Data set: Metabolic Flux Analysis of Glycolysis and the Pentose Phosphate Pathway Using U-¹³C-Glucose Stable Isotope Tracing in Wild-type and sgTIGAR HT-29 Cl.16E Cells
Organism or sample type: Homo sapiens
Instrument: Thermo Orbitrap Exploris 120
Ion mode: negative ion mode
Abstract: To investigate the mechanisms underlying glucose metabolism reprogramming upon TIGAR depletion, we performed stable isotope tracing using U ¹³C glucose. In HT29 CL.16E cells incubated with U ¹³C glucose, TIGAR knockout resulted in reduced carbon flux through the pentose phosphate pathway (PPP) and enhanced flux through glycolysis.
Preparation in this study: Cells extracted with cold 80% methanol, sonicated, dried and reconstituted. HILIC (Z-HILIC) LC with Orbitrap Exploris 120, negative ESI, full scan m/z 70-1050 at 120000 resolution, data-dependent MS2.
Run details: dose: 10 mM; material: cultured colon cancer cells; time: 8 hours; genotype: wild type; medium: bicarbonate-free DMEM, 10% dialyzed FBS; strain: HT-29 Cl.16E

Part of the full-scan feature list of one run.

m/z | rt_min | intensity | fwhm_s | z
126.9051 | 1.34 | 1.5e6 | 2 | -
211.8826 | 1.34 | 2.5e5 | 2 | -
143.9915 | 1.37 | 3.9e5 | 7 | -
119.9470 | 1.38 | 3.2e5 | 4 | -
116.9286 | 1.39 | 5.5e5 | 3 | -
243.0623 | 1.40 | 2.8e5 | 5 | -
168.9894 | 1.41 | 6.9e5 | 4 | -
597.3046 | 1.41 | 5.1e5 | 46 | -
201.0255 | 1.42 | 3.8e5 | 30 | -
119.9470 | 1.43 | 2.9e5 | 2 | -
116.9286 | 1.44 | 5.7e5 | 1 | -
143.9915 | 1.45 | 4.1e5 | 5 | -
223.0202 | 1.45 | 2.0e5 | 38 | -
112.0517 | 1.46 | 9.5e5 | 5 | -
116.9286 | 1.46 | 5.8e5 | 4 | -
305.0231 | 1.46 | 2.8e5 | 37 | 1
192.0666 | 1.46 | 2.0e5 | 9 | 1
154.9474 | 1.46 | 2.1e5 | 39 | -
168.9894 | 1.47 | 6.4e5 | 4 | -
121.0295 | 1.47 | 4.4e5 | 5 | 1
119.9470 | 1.48 | 2.7e5 | 5 | -
143.9915 | 1.49 | 3.8e5 | 1 | -
168.9894 | 1.51 | 6.1e5 | 2 | -
143.9915 | 1.52 | 4.1e5 | 1 | 1
116.9286 | 1.53 | 5.4e5 | 5 | -
119.9470 | 1.54 | 2.3e5 | 2 | -
143.9915 | 1.55 | 4.2e5 | 2 | -
195.0874 | 1.55 | 3.6e5 | 4 | -
209.0456 | 1.56 | 2.8e5 | 4 | 1
101.0608 | 1.57 | 1.2e6 | 6 | -
217.8782 | 1.58 | 2.2e5 | 2 | -
656.8314 | 1.59 | 6.7e5 | 4 | -
832.9906 | 1.59 | 5.1e5 | 4 | -
901.9940 | 1.59 | 4.8e5 | 4 | -
571.8538 | 1.59 | 1.1e6 | 4 | -
732.0390 | 1.59 | 8.7e5 | 4 | -
663.0354 | 1.59 | 4.3e5 | 4 | -
892.2240 | 1.59 | 2.4e5 | 4 | 1
247.8923 | 1.60 | 1.6e6 | 4 | -
486.8763 | 1.60 | 1.2e6 | 4 | -
202.0788 | 1.60 | 9.9e5 | 4 | 1
647.0613 | 1.60 | 7.9e5 | 4 | -
817.0166 | 1.60 | 7.8e5 | 4 | -
241.8990 | 1.60 | 7.1e5 | 4 | -
502.8502 | 1.60 | 6.7e5 | 4 | -
417.8726 | 1.60 | 5.0e5 | 4 | -
741.8091 | 1.60 | 4.9e5 | 3 | -
213.9165 | 1.60 | 3.9e5 | 3 | -
688.7792 | 1.60 | 3.6e5 | 3 | -
562.0838 | 1.60 | 3.2e5 | 4 | 1
603.8016 | 1.60 | 2.9e5 | 3 | -
826.7866 | 1.60 | 2.8e5 | 3 | -
136.8917 | 1.60 | 2.0e5 | 2 | -
197.9064 | 1.60 | 8.2e5 | 3 | 1
195.9060 | 1.60 | 6.7e5 | 3 | -
748.0130 | 1.60 | 5.9e5 | 3 | 1
240.9021 | 1.60 | 4.6e5 | 4 | -
249.8920 | 1.60 | 4.6e5 | 3 | -
134.8947 | 1.60 | 4.2e5 | 5 | -
115.9207 | 1.60 | 3.1e5 | 3 | -
200.9085 | 1.60 | 2.0e5 | 3 | -
152.9114 | 1.60 | 1.7e6 | 3 | -
231.9435 | 1.60 | 1.7e6 | 4 | -
225.9266 | 1.60 | 1.1e6 | 4 | -
161.9136 | 1.60 | 1.0e6 | 1 | -
587.8278 | 1.60 | 7.5e5 | 4 | -
168.9894 | 1.60 | 7.2e5 | 5 | -
917.9679 | 1.60 | 3.8e5 | 4 | -
842.7604 | 1.60 | 3.3e5 | 4 | -
773.7568 | 1.60 | 2.3e5 | 3 | -
807.2467 | 1.60 | 2.1e5 | 3 | 1
401.8986 | 1.61 | 1.6e6 | 4 | -
316.9211 | 1.61 | 8.2e5 | 4 | -
203.0866 | 1.61 | 4.9e5 | 3 | -
986.9714 | 1.61 | 3.1e5 | 4 | 1
247.8985 | 1.61 | 2.9e5 | 3 | -
578.0576 | 1.61 | 2.3e5 | 3 | -
858.7341 | 1.61 | 2.0e5 | 3 | -
672.8054 | 1.61 | 7.0e5 | 4 | -
1002.9451 | 1.61 | 2.9e5 | 4 | -
149.9132 | 1.61 | 2.4e5 | 3 | -
927.7380 | 1.61 | 2.1e5 | 3 | -
168.9894 | 1.62 | 8.1e5 | 3 | -
106.9185 | 1.62 | 5.7e5 | 4 | -
757.7828 | 1.62 | 4.8e5 | 4 | -
334.9779 | 1.62 | 8.0e5 | 2 | 1
336.9846 | 1.62 | 2.7e5 | 2 | -
73.0295 | 1.63 | 2.8e5 | 25 | -
335.9758 | 1.63 | 2.0e5 | 2 | -
201.0255 | 1.64 | 4.6e5 | 8 | -
171.8853 | 1.64 | 4.1e5 | 2 | -
217.8782 | 1.64 | 2.9e5 | 2 | -
143.9914 | 1.64 | 2.4e5 | 1 | -
119.9470 | 1.67 | 2.4e5 | 2 | -
155.0737 | 1.67 | 2.3e5 | 6 | -
116.9286 | 1.68 | 4.3e5 | 4 | -
143.9915 | 1.68 | 3.2e5 | 3 | -
153.0670 | 1.68 | 6.4e5 | 6 | 1
158.0822 | 1.68 | 1.9e5 | 7 | 1
85.0295 | 1.69 | 2.8e5 | 4 | -
240.0513 | 1.69 | 2.4e5 | 5 | -
129.0194 | 1.69 | 2.0e5 | 3 | -
238.0446 | 1.69 | 6.6e5 | 5 | -
235.0700 | 1.69 | 5.4e5 | 5 | -
110.9812 | 1.69 | 2.4e5 | 5 | -
237.0768 | 1.69 | 2.1e5 | 5 | -
141.0170 | 1.70 | 2.0e6 | 8 | -
119.9470 | 1.70 | 2.6e5 | 4 | -
168.9894 | 1.71 | 5.5e5 | 5 | -
192.0611 | 1.73 | 2.3e5 | 6 | -
116.9286 | 1.74 | 4.2e5 | 4 | -
143.9915 | 1.74 | 4.4e5 | 4 | -
178.0510 | 1.75 | 2.8e5 | 4 | -
119.9470 | 1.78 | 2.5e5 | 5 | -
168.9894 | 1.78 | 5.3e5 | 1 | -
143.9915 | 1.79 | 4.9e5 | 2 | -
116.9286 | 1.79 | 3.8e5 | 2 | -
168.9894 | 1.80 | 5.6e5 | 4 | -
116.9286 | 1.83 | 3.8e5 | 2 | -
163.0183 | 1.86 | 8.0e5 | 2 | 1
143.9915 | 1.86 | 4.6e5 | 2 | -
247.9959 | 1.86 | 2.8e5 | 4 | 1
236.0037 | 1.86 | 2.7e5 | 4 | 1
108.0203 | 1.86 | 2.1e5 | 3 | 1
136.0074 | 1.87 | 6.3e5 | 4 | 1
112.0517 | 1.88 | 3.6e5 | 2 | -
85.0043 | 1.88 | 3.3e5 | 4 | -
116.9286 | 1.89 | 3.3e5 | 4 | -
168.9894 | 1.90 | 4.9e5 | 5 | -
91.0586 | 1.90 | 2.0e5 | 3 | -
112.0517 | 1.91 | 3.6e5 | 2 | -
116.9286 | 1.95 | 3.3e5 | 2 | -
168.9893 | 1.96 | 4.2e5 | 2 | -
112.0517 | 1.97 | 3.5e5 | 5 | -
143.9915 | 1.97 | 4.9e5 | 6 | -
116.9286 | 1.98 | 3.0e5 | 3 | -
90.0188 | 2.00 | 3.2e5 | 5 | -
203.0231 | 2.01 | 2.0e5 | 5 | -
85.0043 | 2.02 | 4.2e5 | 17 | -
89.0244 | 2.02 | 2.1e5 | 2 | -
168.9893 | 2.02 | 3.9e5 | 2 | -
201.0255 | 2.03 | 1.2e6 | 25 | -
116.9286 | 2.03 | 3.2e5 | 1 | -
168.9894 | 2.05 | 4.1e5 | 2 | -
89.0244 | 2.07 | 2.3e5 | 5 | -
203.0231 | 2.07 | 1.9e5 | 22 | 1
143.9915 | 2.08 | 6.1e5 | 11 | 1
116.9286 | 2.09 | 3.2e5 | 4 | -
217.0030 | 2.10 | 1.0e6 | 22 | -
234.9758 | 2.10 | 4.6e5 | 33 | -
168.9893 | 2.10 | 3.8e5 | 1 | -
305.0231 | 2.10 | 4.4e5 | 28 | -
119.9470 | 2.10 | 2.2e5 | 4 | -
235.9737 | 2.11 | 3.9e5 | 61 | -
387.0262 | 2.11 | 2.7e5 | 27 | 1
223.0201 | 2.12 | 2.8e5 | 28 | -
130.0510 | 2.16 | 3.4e5 | 2 | -
143.0462 | 2.17 | 3.8e5 | 1 | -
410.0809 | 2.17 | 3.7e5 | 8 | 1
116.9286 | 2.17 | 4.2e5 | 4 | -
157.0618 | 2.18 | 2.2e5 | 2 | -
143.0462 | 2.19 | 9.9e5 | 1 | -
72.0091 | 2.19 | 6.8e5 | 2 | -
130.0510 | 2.19 | 4.8e5 | 3 | 1
168.9894 | 2.19 | 4.5e5 | 31 | -
112.0517 | 2.19 | 4.1e5 | 10 | -
158.9391 | 2.19 | 2.1e5 | 12 | -
433.1357 | 2.20 | 8.8e5 | 4 | 1
515.1387 | 2.20 | 6.8e5 | 5 | 1
538.1935 | 2.20 | 5.1e5 | 4 | 1
620.1965 | 2.20 | 4.7e5 | 4 | 1
367.1065 | 2.20 | 3.9e5 | 4 | -
143.0463 | 2.20 | 1.4e6 | 1 | 1
72.0091 | 2.20 | 8.7e5 | 1 | -
160.9355 | 2.20 | 3.3e5 | 18 | -
250.0526 | 2.20 | 3.0e5 | 6 | 1
531.1128 | 2.20 | 1.9e5 | 4 | 1
233.0779 | 2.21 | 1.8e6 | 4 | -
269.0546 | 2.21 | 1.4e6 | 4 | 1
116.9286 | 2.21 | 4.9e5 | 3 | -
702.1996 | 2.21 | 3.1e5 | 4 | 1
103.0401 | 2.21 | 2.3e5 | 5 | -
411.1412 | 2.21 | 2.2e5 | 4 | 1
280.0125 | 2.21 | 2.1e5 | 5 | -
126.9051 | 2.21 | 2.0e5 | 7 | -
143.0462 | 2.22 | 1.3e6 | 2 | 1
247.0781 | 2.22 | 5.0e5 | 6 | -
112.0517 | 2.22 | 4.2e5 | 2 | -
222.0303 | 2.22 | 5.7e5 | 6 | 1
306.0834 | 2.22 | 3.5e5 | 6 | 1
597.1419 | 2.23 | 3.6e5 | 6 | -
120.0316 | 2.23 | 2.0e5 | 20 | -
112.0517 | 2.23 | 4.4e5 | 51 | -
328.0779 | 2.23 | 2.9e5 | 7 | -
115.0401 | 2.23 | 2.1e5 | 4 | -
322.0609 | 2.24 | 3.0e5 | 6 | -
492.0841 | 2.24 | 2.7e5 | 4 | 1
201.0255 | 2.26 | 1.1e6 | 6 | -
217.0030 | 2.26 | 9.5e5 | 10 | -
89.0244 | 2.26 | 2.9e5 | 11 | -
305.0231 | 2.27 | 2.3e5 | 4 | 1
188.0459 | 2.29 | 2.1e5 | 1 | -
317.1483 | 2.30 | 6.1e5 | 4 | 1
243.0622 | 2.30 | 4.1e5 | 4 | -
215.0649 | 2.31 | 1.5e6 | 2 | -
116.9286 | 2.32 | 5.3e5 | 5 | -
272.0990 | 2.32 | 4.4e5 | 6 | 1
343.1724 | 2.32 | 3.0e5 | 4 | 1
253.1445 | 2.32 | 2.9e5 | 6 | -
131.0844 | 2.32 | 2.7e5 | 3 | -
359.1499 | 2.32 | 2.3e5 | 4 | 1
202.0788 | 2.33 | 6.9e5 | 5 | 1
213.0938 | 2.33 | 4.2e5 | 5 | -
208.0649 | 2.33 | 4.1e5 | 5 | 1
299.1379 | 2.33 | 3.9e5 | 4 | -
215.0649 | 2.34 | 1.6e6 | 3 | 1
188.0459 | 2.34 | 5.0e5 | 4 | 1
518.2436 | 2.34 | 4.2e5 | 4 | 1
288.0766 | 2.34 | 3.8e5 | 6 | 1
436.2405 | 2.34 | 3.3e5 | 3 | -
682.2496 | 2.34 | 1.9e5 | 4 | 1
365.1669 | 2.34 | 8.5e5 | 4 | 1
447.1701 | 2.34 | 7.5e5 | 4 | -
209.1547 | 2.34 | 6.3e5 | 6 | -
600.2467 | 2.34 | 3.2e5 | 4 | 1
294.0935 | 2.34 | 3.2e5 | 7 | 1
378.1205 | 2.34 | 3.0e5 | 4 | -
529.1732 | 2.34 | 4.9e5 | 5 | -
89.0244 | 2.34 | 3.1e5 | 11 | -
191.0826 | 2.34 | 3.0e5 | 2 | -
203.0866 | 2.34 | 2.6e5 | 5 | -
425.1756 | 2.34 | 2.2e5 | 5 | -
114.0561 | 2.35 | 2.7e5 | 6 | 1
178.0509 | 2.36 | 2.6e5 | 1 | -
376.0965 | 2.37 | 3.6e5 | 7 | -
458.0997 | 2.37 | 2.6e5 | 7 | 1
178.0510 | 2.38 | 3.2e5 | 3 | -
201.0255 | 2.39 | 1.0e6 | 10 | -
305.0231 | 2.39 | 2.7e5 | 4 | 1
119.9470 | 2.39 | 2.3e5 | 10 | -
143.9915 | 2.40 | 4.3e5 | 6 | -
189.0339 | 2.40 | 1.9e5 | 5 | -
214.0155 | 2.42 | 9.2e5 | 1 | -
181.0506 | 2.44 | 2.4e5 | 5 | 1
168.0246 | 2.44 | 2.0e5 | 1 | -
214.0155 | 2.45 | 1.3e6 | 3 | 1
390.9992 | 2.45 | 2.2e5 | 5 | -
288.0176 | 2.46 | 2.5e5 | 5 | -
117.9580 | 2.46 | 2.5e5 | 3 | -
134.8947 | 2.46 | 2.6e5 | 2 | -
289.0100 | 2.47 | 2.8e5 | 5 | 1
168.0246 | 2.48 | 4.8e5 | 2 | -
116.9286 | 2.48 | 4.3e5 | 3 | -
189.9711 | 2.48 | 5.1e5 | 4 | -
89.0244 | 2.48 | 3.1e5 | 1 | -
442.0159 | 2.48 | 2.0e5 | 4 | 1
214.0155 | 2.48 | 1.1e6 | 3 | -
164.0717 | 2.49 | 6.5e5 | 12 | -
166.0179 | 2.49 | 5.8e5 | 5 | 1
168.0247 | 2.49 | 5.8e5 | 2 | -
130.0840 | 2.50 | 4.1e5 | 2 | -
204.0858 | 2.50 | 2.5e5 | 1 | -
120.0316 | 2.51 | 2.0e5 | 14 | -
116.9286 | 2.52 | 5.3e5 | 2 | -
157.0367 | 2.52 | 5.8e5 | 2 | -
447.1701 | 2.52 | 2.4e5 | 4 | 1
299.1378 | 2.52 | 2.1e5 | 4 | -
343.1724 | 2.52 | 2.1e5 | 3 | 1
272.0990 | 2.53 | 2.9e5 | 5 | -
358.0842 | 2.53 | 5.2e5 | 5 | 1
111.0200 | 2.53 | 3.8e5 | 5 | -
365.1669 | 2.53 | 3.3e5 | 4 | 1
132.0916 | 2.53 | 3.1e5 | 4 | -
188.0460 | 2.53 | 3.0e5 | 5 | -
194.9058 | 2.53 | 2.0e5 | 6 | -
202.0788 | 2.53 | 6.9e5 | 5 | -
215.0649 | 2.53 | 6.7e5 | 5 | 1
89.0244 | 2.53 | 3.9e5 | 5 | -
261.0412 | 2.53 | 3.7e5 | 4 | -
438.1624 | 2.53 | 2.4e5 | 4 | 1
356.1591 | 2.54 | 8.0e5 | 3 | -
116.9286 | 2.54 | 5.8e5 | 2 | -
288.0766 | 2.54 | 2.7e5 | 5 | 1
288.0602 | 2.55 | 6.5e5 | 4 | 1
225.0645 | 2.55 | 5.8e5 | 5 | -
159.0928 | 2.55 | 4.6e5 | 4 | 1
119.9470 | 2.55 | 2.9e5 | 11 | -
134.8947 | 2.55 | 2.9e5 | 9 | -
429.1544 | 2.56 | 4.0e5 | 3 | 1
116.0506 | 2.56 | 3.9e5 | 4 | 1
285.0855 | 2.57 | 7.9e5 | 4 | 1
116.9286 | 2.57 | 4.4e5 | 5 | -
307.0675 | 2.57 | 3.7e5 | 4 | 1
134.0472 | 2.58 | 2.1e5 | 46 | -
454.1112 | 2.58 | 4.6e5 | 5 | 1
143.0462 | 2.58 | 2.8e5 | 1 | -
119.9470 | 2.60 | 3.0e5 | 3 | -
89.0244 | 2.62 | 2.9e5 | 3 | -
145.0529 | 2.62 | 8.5e5 | 2 | -
143.9914 | 2.63 | 4.2e5 | 6 | -
119.9470 | 2.63 | 3.4e5 | 4 | -
115.0513 | 2.63 | 3.0e5 | 1 | -
276.0684 | 2.64 | 2.4e5 | 4 | -
238.0947 | 2.64 | 1.4e6 | 3 | -
301.0903 | 2.64 | 9.6e5 | 4 | 1
274.0714 | 2.64 | 7.0e5 | 4 | -
239.0980 | 2.64 | 4.7e5 | 3 | -
275.0747 | 2.64 | 2.5e5 | 4 | -
240.1015 | 2.64 | 2.0e5 | 3 | -
145.0529 | 2.65 | 1.2e6 | 2 | -
132.0125 | 2.65 | 9.5e5 | 3 | 1
366.0976 | 2.65 | 5.8e5 | 2 | 1
115.0513 | 2.65 | 3.8e5 | 2 | -
146.0563 | 2.65 | 3.6e5 | 3 | -
125.0357 | 2.65 | 2.9e5 | 2 | -
116.9725 | 2.65 | 2.6e5 | 10 | -
371.1144 | 2.65 | 2.4e5 | 2 | 1
112.9856 | 2.65 | 2.3e5 | 12 | -
289.1306 | 2.65 | 8.5e5 | 3 | 1
89.0244 | 2.65 | 3.7e5 | 2 | -
223.0200 | 2.65 | 2.7e5 | 11 | -
247.1201 | 2.65 | 2.0e5 | 4 | -
217.1095 | 2.66 | 1.4e6 | 4 | -
201.0255 | 2.66 | 1.2e6 | 17 | -
263.0972 | 2.66 | 5.3e5 | 6 | 1
153.0670 | 2.66 | 4.3e5 | 3 | -
253.0931 | 2.66 | 2.2e5 | 5 | -
147.0676 | 2.66 | 2.2e5 | 3 | -
222.0983 | 2.67 | 9.7e5 | 4 | 1
209.1547 | 2.67 | 2.5e5 | 9 | -
217.0030 | 2.67 | 1.1e6 | 27 | -
258.0750 | 2.67 | 6.2e5 | 4 | 1
305.0231 | 2.67 | 4.3e5 | 9 | 1
230.1251 | 2.67 | 2.1e5 | 4 | -
387.0261 | 2.67 | 2.7e5 | 9 | 1
143.9915 | 2.68 | 3.7e5 | 9 | -
116.9286 | 2.68 | 3.6e5 | 2 | -
89.0244 | 2.68 | 3.5e5 | 2 | -
285.0939 | 2.68 | 2.4e5 | 4 | 1
132.0125 | 2.69 | 3.7e5 | 1 | -
209.1149 | 2.69 | 2.2e5 | 6 | -
236.9799 | 2.70 | 2.3e5 | 4 | -
128.0354 | 2.71 | 4.1e5 | 4 | -
116.9286 | 2.71 | 3.9e5 | 2 | -
230.0468 | 2.73 | 1.3e6 | 1 | -
149.0471 | 2.73 | 1.9e5 | 1 | -
134.8947 | 2.74 | 3.0e5 | 5 | -
357.0616 | 2.74 | 2.4e5 | 3 | 1
128.0354 | 2.75 | 6.2e5 | 4 | 1
283.1621 | 2.75 | 2.8e5 | 4 | -
119.9470 | 2.76 | 3.1e5 | 1 | -
100.0404 | 2.76 | 2.6e5 | 4 | -
233.0214 | 2.76 | 1.9e6 | 4 | 1
230.0468 | 2.76 | 1.7e6 | 3 | 1
319.0768 | 2.76 | 1.2e6 | 3 | 1
206.0024 | 2.76 | 5.0e5 | 4 | -
394.0529 | 2.76 | 3.0e5 | 4 | -
116.9286 | 2.76 | 4.9e5 | 3 | -
476.0561 | 2.76 | 2.0e5 | 5 | -
151.0612 | 2.77 | 2.1e5 | 5 | -
88.0404 | 2.79 | 1.1e6 | 1 | -
174.9570 | 2.79 | 4.8e5 | 1 | -
260.0574 | 2.80 | 3.9e5 | 2 | -
263.0674 | 2.80 | 2.3e5 | 2 | -
171.9469 | 2.80 | 6.8e5 | 3 | -
201.0384 | 2.81 | 1.3e6 | 1 | -
78.9189 | 2.81 | 6.6e5 | 1 | -
191.0552 | 2.81 | 6.1e5 | 1 | -
188.0453 | 2.81 | 1.2e6 | 1 | 1
209.1547 | 2.82 | 2.6e5 | 14 | -
176.9726 | 2.82 | 2.6e5 | 6 | -
188.0521 | 2.82 | 2.1e5 | 2 | -
201.0380 | 2.83 | 2.0e6 | 4 | -
191.0554 | 2.83 | 1.1e6 | 4 | -
246.9781 | 2.83 | 5.1e5 | 6 | -
187.0488 | 2.83 | 4.3e5 | 2 | -
165.8944 | 2.83 | 3.6e5 | 3 | -
114.0244 | 2.83 | 2.2e5 | 5 | -
146.0823 | 2.83 | 1.9e6 | 2 | 1
78.9189 | 2.83 | 1.9e6 | 3 | -
188.0453 | 2.83 | 1.7e6 | 2 | 1
243.9680 | 2.83 | 3.8e5 | 6 | -
163.8965 | 2.83 | 3.0e5 | 3 | -
227.0324 | 2.83 | 2.4e5 | 4 | -
120.0316 | 2.83 | 2.1e5 | 18 | -
322.0771 | 2.83 | 2.1e5 | 4 | -
298.0296 | 2.84 | 5.4e5 | 2 | -
90.0188 | 2.84 | 4.2e5 | 4 | -
134.0473 | 2.84 | 2.7e5 | 29 | -
322.0094 | 2.84 | 2.4e5 | 2 | -
80.9168 | 2.84 | 1.8e6 | 3 | -
115.0207 | 2.84 | 6.8e5 | 5 | -
281.0991 | 2.84 | 4.8e5 | 3 | -
74.0239 | 2.84 | 4.5e5 | 5 | -
249.9882 | 2.84 | 2.3e5 | 5 | -
442.1307 | 2.84 | 2.1e5 | 4 | -
459.1960 | 2.85 | 1.6e6 | 2 | 1
316.1209 | 2.85 | 1.5e6 | 4 | 1
318.0287 | 2.85 | 9.4e5 | 4 | 1
300.1064 | 2.85 | 9.2e5 | 3 | 1
